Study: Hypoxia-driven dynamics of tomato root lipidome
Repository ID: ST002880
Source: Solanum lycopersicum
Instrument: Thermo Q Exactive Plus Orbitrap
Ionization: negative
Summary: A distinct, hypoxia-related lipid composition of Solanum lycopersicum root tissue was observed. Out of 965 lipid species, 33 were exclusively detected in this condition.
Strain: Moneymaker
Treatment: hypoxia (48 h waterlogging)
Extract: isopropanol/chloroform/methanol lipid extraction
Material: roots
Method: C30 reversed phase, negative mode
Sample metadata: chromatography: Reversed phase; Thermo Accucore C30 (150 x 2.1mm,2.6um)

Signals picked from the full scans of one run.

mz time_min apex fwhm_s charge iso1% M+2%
116.924 20.44 5.0e4 16 - - -
114.933 20.47 3.8e5 154 - - -
219.878 20.47 3.8e5 176 - - -
216.879 20.47 3.6e5 176 - - -
956.665 20.47 2.4e5 18 1 61 19
130.928 20.47 2.0e5 177 - - -
672.570 20.47 7.6e4 6 1 58 -
699.589 20.47 7.4e4 8 - - -
636.593 20.47 7.1e4 6 - - -
782.524 20.47 5.5e4 6 - - -
960.707 20.47 5.3e4 8 - - -
144.916 20.47 5.0e4 24 - - -
383.259 20.50 4.5e5 31 1 28 -
133.922 20.50 4.2e5 47 1 11 -
176.912 20.50 9.7e4 50 - - -
112.998 20.50 8.1e4 14 - - -
341.240 20.50 7.6e4 24 - - -
116.931 20.50 5.4e4 15 - - -
118.925 20.55 2.0e5 266 - - -
407.169 20.55 1.4e5 34 1 26 -
115.924 20.55 6.4e4 27 - - -
868.607 20.58 3.1e5 13 1 52 -
112.945 20.58 1.9e5 29 - - -
878.650 20.58 1.0e5 18 - - -
768.597 20.61 1.3e5 10 1 51 -
700.610 20.61 1.1e5 8 1 62 -
842.670 20.61 1.0e5 19 1 54 -
814.587 20.61 7.4e4 10 - - -
115.915 20.61 6.1e4 18 - - -
111.007 20.61 5.9e4 50 - - -
905.668 20.61 5.3e4 16 1 55 -
112.980 20.63 2.2e5 21 - - -
165.040 20.63 1.1e5 11 - - -
158.968 20.63 8.3e4 108 - - -
891.687 20.63 6.7e4 16 - - -
815.588 20.63 6.5e4 10 - - -
239.059 20.66 1.4e5 10 - - -
127.039 20.66 1.1e5 55 - - -
313.079 20.66 7.1e4 10 - - -
113.023 20.69 2.9e5 16 - - -
879.634 20.69 1.7e5 10 1 71 -
223.028 20.69 5.0e4 10 - - -
113.024 20.71 1.3e5 16 - - -
763.609 20.71 1.1e5 10 - - -
809.615 20.71 6.6e4 8 - - -
870.622 20.74 2.6e5 10 1 48 15
898.654 20.74 2.0e5 13 1 43 -
853.619 20.74 8.1e4 11 1 64 -
200.858 20.77 1.9e5 8 - - -
712.610 20.77 1.7e5 10 1 52 -
643.179 20.77 1.4e5 13 1 62 20
216.853 20.77 1.3e5 8 - - -
826.587 20.77 1.2e5 10 1 53 -
199.850 20.77 7.9e4 11 - - -
338.858 20.77 5.7e4 8 - - -
780.597 20.79 1.7e5 11 1 49 -
336.856 20.79 1.0e5 10 - - -
335.856 20.79 6.7e4 11 - - -
332.827 20.85 8.7e4 13 - - -
196.854 20.85 5.7e4 11 - - -
772.586 20.87 2.2e5 10 1 57 -
783.600 20.87 7.7e4 8 - - -
810.600 20.90 1.4e5 11 1 48 14
146.922 20.96 2.7e5 24 - - -
248.960 20.96 2.2e5 21 - - -
763.609 20.96 7.3e4 10 - - -
551.198 20.98 5.1e5 27 1 27 6
598.191 21.04 1.3e5 40 1 26 -
840.612 21.04 8.1e4 11 1 42 -
789.625 21.04 6.9e4 8 - - -
200.884 21.06 6.4e4 32 - - -
299.919 21.06 6.4e4 55 - - -
112.992 21.06 5.6e4 29 - - -
117.918 21.09 3.2e5 10 - - -
527.447 21.09 2.4e5 10 1 44 -
113.024 21.09 1.9e5 13 - - -
867.635 21.09 1.5e5 10 1 50 -
127.039 21.09 1.1e5 8 - - -
986.660 21.09 6.2e4 8 1 75 -
158.967 21.09 6.1e4 13 - - -
666.605 21.09 5.8e4 8 - - -
160.934 21.09 5.8e4 26 - - -
160.990 21.09 5.2e4 32 - - -
115.923 21.09 5.1e4 31 - - -
872.683 21.12 4.9e5 10 1 58 17
228.994 21.12 8.9e4 540 - - -
112.998 21.12 8.5e4 11 - - -
204.940 21.12 8.3e4 31 - - -
940.670 21.12 8.2e4 11 1 61 -
234.929 21.12 5.0e4 31 - - -
437.206 21.14 2.6e5 73 1 29 -
118.935 21.14 1.1e5 29 - - -
583.136 21.14 9.0e4 27 - - -
233.930 21.14 7.4e4 29 - - -
115.924 21.14 6.3e4 27 - - -
112.945 21.17 2.3e5 21 - - -
798.601 21.17 1.1e5 11 1 58 -
200.858 21.17 9.1e4 27 - - -
158.892 21.17 8.8e4 11 - - -
115.879 21.17 6.3e4 24 - - -
158.909 21.17 6.1e4 27 - - -
637.589 21.20 2.0e5 10 1 43 -
160.917 21.20 1.5e5 27 - - -
970.681 21.20 1.3e5 10 1 39 -
236.930 21.20 8.1e4 31 - - -
705.576 21.20 8.1e4 10 - - -
128.927 21.20 7.7e4 27 - - -
751.566 21.20 6.3e4 6 1 56 -
145.049 21.22 4.5e5 73 - - -
764.602 21.22 2.1e5 11 1 53 13
112.998 21.22 1.0e5 26 - - -
102.930 21.22 8.7e4 31 - - -
856.689 21.22 5.5e4 11 - - -
159.982 21.22 5.2e4 23 - - -
696.615 21.25 2.4e5 10 1 42 -
127.039 21.25 1.1e5 10 - - -
134.920 21.25 1.0e5 31 - - -
100.945 21.25 6.4e4 26 - - -
892.666 21.25 5.4e4 11 - - -
751.609 21.25 4.9e4 14 - - -
258.901 21.28 1.6e5 26 - - -
824.617 21.28 1.1e5 10 1 54 -
158.968 21.28 7.3e4 29 - - -
119.923 21.28 5.3e4 26 - - -
113.023 21.31 2.9e5 39 - - -
212.849 21.31 9.8e4 23 - - -
115.915 21.31 5.9e4 14 - - -
483.211 21.31 5.3e4 34 - - -
643.178 21.33 1.6e5 27 1 39 -
294.179 21.33 7.7e4 56 - - -
336.856 21.33 7.5e4 26 - - -
209.849 21.33 6.6e4 18 - - -
115.960 21.33 5.8e4 27 - - -
303.898 21.33 5.8e4 26 - - -
333.856 21.33 5.4e4 26 - - -
782.613 21.36 6.8e4 10 - - -
974.722 21.39 1.2e5 11 1 70 23
158.981 21.39 6.4e4 8 - - -
483.195 21.39 5.3e4 47 - - -
829.615 21.39 5.0e4 8 - - -
938.655 21.41 2.1e5 10 1 56 -
353.212 21.41 1.3e5 295 - - -
824.662 21.41 7.9e4 6 1 41 -
159.040 21.41 5.2e4 18 - - -
165.978 21.44 2.5e5 1059 - - -
984.645 21.44 1.5e5 10 1 60 -
860.639 21.44 8.0e4 10 1 74 42
141.054 21.44 6.0e4 183 - - -
752.603 21.47 1.1e5 12 1 53 -
146.922 21.49 2.4e5 35 - - -
879.635 21.49 7.8e4 9 1 54 -
684.615 21.52 3.9e5 8 1 42 -
866.589 21.52 5.5e4 10 1 39 -
947.531 21.58 8.4e4 12 1 88 29
127.039 21.61 1.0e5 11 - - -
896.638 21.61 5.6e4 9 1 58 -
598.191 21.64 9.6e4 18 1 26 -
644.181 21.64 6.8e4 18 - - -
210.848 21.64 5.1e4 29 - - -
764.602 21.67 5.6e5 8 1 46 11
696.615 21.67 5.5e5 9 1 48 15
112.980 21.67 2.0e5 20 - - -
810.592 21.67 2.0e5 9 1 67 -
189.888 21.67 7.6e4 31 - - -
288.865 21.67 5.7e4 19 - - -
218.877 21.69 1.8e5 22 - - -
342.855 21.69 1.5e5 22 - - -
882.622 21.69 5.5e4 8 - - -
118.923 21.72 3.8e5 27 - - -
900.670 21.72 1.6e5 11 1 63 -
248.960 21.72 1.6e5 16 - - -
332.826 21.72 9.9e4 18 - - -
158.892 21.72 8.2e4 12 - - -
158.990 21.72 6.4e4 16 - - -
222.878 21.75 4.9e5 28 - - -
551.199 21.75 3.2e5 14 1 27 -
219.878 21.75 2.9e5 28 - - -
216.879 21.75 2.8e5 25 - - -
224.880 21.75 2.0e5 30 - - -
902.695 21.75 1.9e5 16 1 44 18
180.972 21.75 1.3e5 21 - - -
187.888 21.75 1.2e5 26 - - -
290.866 21.75 9.5e4 23 - - -
583.136 21.75 9.0e4 14 - - -
210.916 21.75 8.7e4 18 - - -
192.890 21.75 8.4e4 23 - - -
186.887 21.75 8.4e4 23 - - -
236.930 21.75 7.2e4 29 - - -
251.885 21.75 6.1e4 13 - - -
333.856 21.75 5.5e4 26 - - -
100.945 21.75 5.2e4 26 - - -
287.866 21.75 5.1e4 22 - - -
220.877 21.77 3.0e5 28 - - -
160.892 21.77 1.6e5 25 - - -
341.857 21.77 1.4e5 59 - - -
188.887 21.77 1.3e5 30 - - -
257.908 21.77 6.7e4 31 - - -
299.919 21.77 5.8e4 30 - - -
160.934 21.77 5.1e4 29 - - -
221.878 21.80 1.8e5 28 - - -
